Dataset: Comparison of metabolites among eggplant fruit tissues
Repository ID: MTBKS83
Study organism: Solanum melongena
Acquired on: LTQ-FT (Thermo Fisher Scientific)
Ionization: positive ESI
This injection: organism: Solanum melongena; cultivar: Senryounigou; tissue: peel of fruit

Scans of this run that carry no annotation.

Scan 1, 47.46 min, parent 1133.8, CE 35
**vs (> 60 %)** 1101.4
**s (25–60 %)** 1102.5
**w (≤ 5 %)** 1044.6, 1043.6, 665.3

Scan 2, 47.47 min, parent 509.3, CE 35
**vs (> 60 %)** 337.4
**m (5–25 %)** 491.1, 473.4, 338.3
**w (≤ 5 %)** 417.2, 263.3, 245.3

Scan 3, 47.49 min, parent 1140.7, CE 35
**vs (> 60 %)** 1081.6
**s (25–60 %)** 1121.7, 1082.6
**m (5–25 %)** 1123.7, 1122.7, 1083.7
**w (≤ 5 %)** 1124.6, 1084.7, 1054.7, 1053.7, 1011.6, 1010.5

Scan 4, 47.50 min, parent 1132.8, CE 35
**vs (> 60 %)** 1101.4
**w (≤ 5 %)** 1102.7, 1043.5, 665.5

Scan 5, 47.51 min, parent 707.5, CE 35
**vs (> 60 %)** 595.5
**m (5–25 %)** 596.6, 317.4
**w (≤ 5 %)** 577.6

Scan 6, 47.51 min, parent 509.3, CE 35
**vs (> 60 %)** 337.4
**m (5–25 %)** 491.1, 473.3
**w (≤ 5 %)** 417.4, 338.4, 245.3

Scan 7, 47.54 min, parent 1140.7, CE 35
**vs (> 60 %)** 1081.7
**s (25–60 %)** 1122.6, 1121.7, 1082.7
**m (5–25 %)** 1123.7, 1083.7
**w (≤ 5 %)** 1124.7, 1084.6, 1054.5, 1053.6, 1011.5, 1010.6

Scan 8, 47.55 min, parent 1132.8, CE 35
**vs (> 60 %)** 1101.4
**w (≤ 5 %)** 1102.6, 1043.5

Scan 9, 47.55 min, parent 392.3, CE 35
**vs (> 60 %)** 149.0
**s (25–60 %)** 279.0
**m (5–25 %)** 260.6, 167.1, 150.1
**w (≤ 5 %)** 280.1

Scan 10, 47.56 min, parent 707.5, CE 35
**vs (> 60 %)** 595.5
**m (5–25 %)** 596.5
**w (≤ 5 %)** 335.3, 317.4

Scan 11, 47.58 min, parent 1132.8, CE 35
**vs (> 60 %)** 1101.5
**m (5–25 %)** 1102.4
**w (≤ 5 %)** 1083.6, 1043.5, 665.2

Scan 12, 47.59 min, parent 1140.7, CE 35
**vs (> 60 %)** 1081.6
**s (25–60 %)** 1121.7, 1082.7
**m (5–25 %)** 1123.7, 1122.7, 1084.8, 1083.7, 1053.6
**w (≤ 5 %)** 1124.7, 1111.7, 1054.8, 1011.6, 1010.5
